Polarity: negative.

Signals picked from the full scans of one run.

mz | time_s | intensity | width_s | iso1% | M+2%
206.976 | 3 | 2.5e1 | 4 | - | -
100.939 | 3 | 8.1e0 | 3 | - | -
174.883 | 5 | 9.1e0 | 6 | - | -
190.929 | 7 | 2.0e1 | 4 | - | -
103.922 | 7 | 1.4e1 | 5 | - | -
118.995 | 7 | 8.9e0 | 5 | - | -
352.860 | 8 | 9.1e0 | 7 | - | -
180.909 | 9 | 1.1e1 | 6 | - | -
173.875 | 10 | 1.8e1 | 6 | - | -
156.902 | 10 | 8.1e0 | 7 | - | -
189.936 | 10 | 5.1e0 | 3 | - | -
112.988 | 11 | 5.1e0 | 7 | - | -
440.815 | 11 | 5.1e0 | 3 | - | -
118.991 | 11 | 1.1e1 | 4 | - | -
116.929 | 12 | 1.6e1 | 6 | - | -
145.936 | 12 | 1.3e1 | 15 | - | -
150.913 | 12 | 6.1e0 | 7 | - | -
161.899 | 13 | 8.4e0 | 6 | - | -
101.952 | 13 | 8.1e0 | 8 | - | -
105.945 | 13 | 6.1e0 | 4 | - | -
178.980 | 13 | 1.4e1 | 5 | - | -
180.902 | 13 | 8.1e0 | 7 | - | -
173.873 | 15 | 1.5e1 | 6 | - | -
162.982 | 15 | 1.3e1 | 4 | - | -
174.878 | 15 | 9.1e0 | 5 | - | -
100.958 | 15 | 5.1e0 | 4 | - | -
136.912 | 16 | 5.1e0 | 6 | - | -
116.931 | 16 | 1.8e1 | 4 | - | -
162.893 | 16 | 1.1e1 | 11 | - | -
118.998 | 16 | 8.1e0 | 4 | - | -
103.921 | 17 | 1.9e1 | 8 | - | -
217.868 | 19 | 1.6e1 | 4 | - | -
104.931 | 19 | 5.1e0 | 3 | - | -
218.872 | 19 | 1.1e1 | 5 | - | -
189.927 | 19 | 8.1e0 | 4 | - | -
158.905 | 20 | 5.1e0 | 8 | - | -
103.923 | 21 | 1.1e1 | 7 | - | -
145.943 | 21 | 7.1e0 | 4 | - | -
116.928 | 21 | 1.4e1 | 4 | - | -
158.893 | 22 | 7.1e0 | 3 | - | -
112.986 | 22 | 5.1e0 | 8 | - | -
173.874 | 23 | 1.6e1 | 8 | - | -
156.900 | 23 | 9.1e0 | 7 | - | -
307.854 | 24 | 9.8e0 | 3 | - | -
178.983 | 25 | 1.1e1 | 6 | - | -
117.933 | 25 | 5.1e0 | 4 | - | -
118.995 | 25 | 1.0e1 | 7 | - | -
158.892 | 25 | 6.1e0 | 3 | - | -
165.901 | 26 | 5.7e0 | 4 | - | -
105.939 | 27 | 6.1e0 | 7 | - | -
117.933 | 27 | 5.1e0 | 4 | - | -
183.016 | 27 | 1.7e1 | 3 | - | -
115.924 | 27 | 7.8e0 | 3 | - | -
134.986 | 29 | 1.5e1 | 5 | - | -
159.898 | 29 | 8.1e0 | 6 | - | -
206.920 | 29 | 5.1e0 | 6 | - | -
117.929 | 30 | 6.2e0 | 4 | - | -
118.990 | 32 | 6.3e0 | 4 | - | -
156.900 | 33 | 7.1e0 | 4 | - | -
217.872 | 34 | 8.1e0 | 4 | - | -
178.981 | 34 | 1.6e1 | 3 | - | -
183.015 | 34 | 1.3e1 | 5 | - | -
158.904 | 34 | 5.1e0 | 2 | - | -
118.996 | 35 | 6.1e0 | 3 | - | -
263.868 | 36 | 1.4e1 | 4 | - | -
145.933 | 36 | 9.1e0 | 4 | - | -
210.962 | 37 | 1.1e1 | 4 | - | -
116.931 | 38 | 1.7e1 | 11 | - | -
150.918 | 38 | 6.7e0 | 3 | - | -
229.023 | 38 | 5.1e0 | 2 | - | -
137.011 | 40 | 4.8e1 | 23 | - | -
352.869 | 40 | 1.2e1 | 3 | - | -
146.941 | 40 | 1.8e1 | 13 | - | -
103.922 | 40 | 1.5e1 | 4 | - | -
134.991 | 41 | 1.9e1 | 11 | - | -
536.865 | 42 | 3.3e1 | 3 | - | -
1106.769 | 43 | 6.5e1 | 3 | - | -
1220.737 | 43 | 5.6e1 | 3 | - | -
1090.791 | 43 | 5.5e1 | 2 | - | -
765.810 | 43 | 4.8e1 | 3 | - | -
572.850 | 43 | 4.4e1 | 3 | - | -
734.840 | 43 | 3.3e1 | 3 | - | -
895.778 | 43 | 2.4e1 | 3 | - | -
426.920 | 43 | 6.8e1 | 3 | - | -
428.916 | 43 | 5.7e1 | 4 | - | -
635.863 | 43 | 5.0e1 | 3 | - | -
1103.779 | 43 | 4.6e1 | 3 | - | -
1087.787 | 43 | 4.6e1 | 2 | - | -
864.803 | 43 | 3.6e1 | 2 | - | -
118.970 | 43 | 2.5e1 | 3 | - | -
537.876 | 43 | 2.2e1 | 3 | - | -
995.775 | 43 | 1.8e1 | 3 | - | -
1120.762 | 44 | 6.7e1 | 4 | - | -
1089.784 | 44 | 4.1e1 | 3 | - | -
1203.779 | 44 | 3.8e1 | 3 | - | -
1216.756 | 44 | 2.9e1 | 2 | - | -
902.772 | 44 | 2.5e1 | 4 | - | -
200.973 | 44 | 2.5e1 | 3 | - | -
102.992 | 44 | 4.4e1 | 3 | - | -
1294.397 | 48 | 6.0e1 | 3 | - | -
115.007 | 51 | 4.8e1 | 2 | - | -
128.038 | 52 | 6.6e1 | 4 | - | -
124.987 | 52 | 3.5e1 | 4 | - | -
102.057 | 53 | 5.1e1 | 3 | - | -
368.832 | 53 | 5.6e1 | 5 | - | -
605.005 | 54 | 3.0e1 | 4 | - | -
135.033 | 54 | 3.0e1 | 3 | - | -
644.028 | 55 | 3.7e1 | 2 | - | -
700.969 | 55 | 5.0e1 | 10 | - | -
675.975 | 56 | 5.0e1 | 6 | - | -
576.021 | 56 | 6.7e1 | 3 | - | -
649.178 | 56 | 5.8e1 | 3 | - | -
535.042 | 57 | 6.6e1 | 7 | - | -
577.009 | 57 | 6.5e1 | 3 | - | -
589.960 | 57 | 7.0e1 | 4 | 54 | -
129.022 | 57 | 4.0e1 | 3 | - | -
571.972 | 57 | 3.5e1 | 3 | - | -
101.025 | 57 | 3.0e1 | 3 | - | -
195.909 | 58 | 4.2e1 | 7 | - | -
165.910 | 58 | 4.6e1 | 8 | - | -
628.933 | 58 | 3.4e1 | 3 | - | -
362.719 | 59 | 5.3e1 | 4 | - | -
259.021 | 59 | 4.3e1 | 9 | - | -
703.957 | 59 | 3.1e1 | 3 | - | -
715.920 | 59 | 2.7e1 | 4 | - | -
662.873 | 59 | 4.7e1 | 4 | - | -
957.056 | 59 | 2.0e1 | 5 | - | -
394.945 | 60 | 1.9e1 | 5 | - | -
661.887 | 60 | 4.7e1 | 7 | - | -
368.818 | 60 | 4.0e1 | 2 | - | -
660.882 | 60 | 2.5e1 | 4 | - | -
798.787 | 60 | 1.6e1 | 5 | - | -
226.808 | 60 | 1.5e1 | 5 | - | -
535.036 | 61 | 5.8e1 | 4 | - | -
950.950 | 61 | 4.1e1 | 7 | - | -
738.939 | 61 | 3.8e1 | 6 | - | -
323.037 | 61 | 3.7e1 | 5 | - | -
173.014 | 61 | 2.3e1 | 6 | - | -
797.799 | 61 | 1.9e1 | 5 | - | -
612.950 | 62 | 4.8e1 | 3 | - | -
194.933 | 62 | 2.3e1 | 9 | - | -
507.984 | 62 | 1.9e1 | 8 | - | -
712.806 | 62 | 1.7e1 | 2 | - | -
101.025 | 62 | 1.6e1 | 3 | - | -
951.936 | 62 | 1.5e1 | 5 | - | -
535.045 | 62 | 5.8e1 | 3 | - | -
606.074 | 62 | 5.7e1 | 6 | - | -
795.821 | 62 | 4.3e1 | 5 | - | -
524.958 | 63 | 4.5e1 | 4 | - | -
477.034 | 63 | 3.4e1 | 8 | - | -
248.850 | 63 | 3.3e1 | 6 | - | -
754.876 | 63 | 1.7e1 | 4 | - | -
884.798 | 63 | 1.7e1 | 6 | - | -
197.814 | 63 | 1.4e1 | 4 | - | -
561.922 | 64 | 3.8e1 | 5 | - | -
538.912 | 64 | 2.5e1 | 5 | - | -
540.061 | 64 | 2.3e1 | 4 | - | -
186.862 | 64 | 1.5e1 | 8 | - | -
135.972 | 64 | 1.2e1 | 8 | - | -
617.969 | 65 | 2.6e1 | 7 | - | -
116.935 | 65 | 1.9e1 | 4 | - | -
390.664 | 65 | 1.1e1 | 5 | - | -
509.964 | 65 | 1.3e1 | 5 | - | -
566.047 | 66 | 5.6e1 | 4 | - | -
247.845 | 66 | 4.9e1 | 10 | - | -
173.009 | 66 | 2.0e1 | 11 | - | -
137.012 | 67 | 4.5e1 | 10 | - | -
560.015 | 67 | 4.3e1 | 12 | - | -
152.901 | 67 | 2.7e1 | 6 | - | -
662.871 | 67 | 1.5e1 | 3 | - | -
209.897 | 67 | 9.9e0 | 4 | - | -
674.846 | 67 | 2.0e1 | 4 | - | -
588.996 | 67 | 1.0e1 | 4 | - | -
134.017 | 68 | 1.2e1 | 4 | - | -
818.054 | 69 | 2.2e1 | 7 | - | -
436.047 | 69 | 1.3e1 | 6 | - | -
145.018 | 69 | 1.3e1 | 5 | - | -
671.942 | 69 | 1.2e1 | 4 | - | -
308.076 | 70 | 1.7e1 | 3 | - | -
493.950 | 70 | 1.5e1 | 3 | - | -
525.966 | 70 | 4.7e1 | 8 | - | -
503.161 | 70 | 4.2e1 | 5 | - | -
332.014 | 70 | 2.2e1 | 5 | - | -
417.962 | 70 | 1.6e1 | 5 | - | -
345.911 | 70 | 1.5e1 | 6 | - | -
700.954 | 70 | 1.3e1 | 7 | - | -
159.898 | 70 | 6.1e0 | 3 | - | -
611.143 | 71 | 6.6e0 | 4 | - | -
272.094 | 71 | 6.2e1 | 5 | - | -
259.014 | 71 | 3.4e1 | 4 | - | -
390.205 | 71 | 2.0e1 | 8 | - | -
593.876 | 71 | 1.4e1 | 6 | - | -
156.900 | 71 | 9.1e0 | 5 | - | -
695.116 | 71 | 7.1e0 | 5 | - | -
230.962 | 71 | 7.1e0 | 4 | - | -
338.068 | 72 | 3.0e1 | 5 | - | -
128.039 | 72 | 2.6e1 | 9 | - | -
1084.158 | 72 | 2.5e1 | 5 | - | -
748.030 | 72 | 2.1e1 | 3 | - | -
146.047 | 72 | 1.3e1 | 4 | - | -
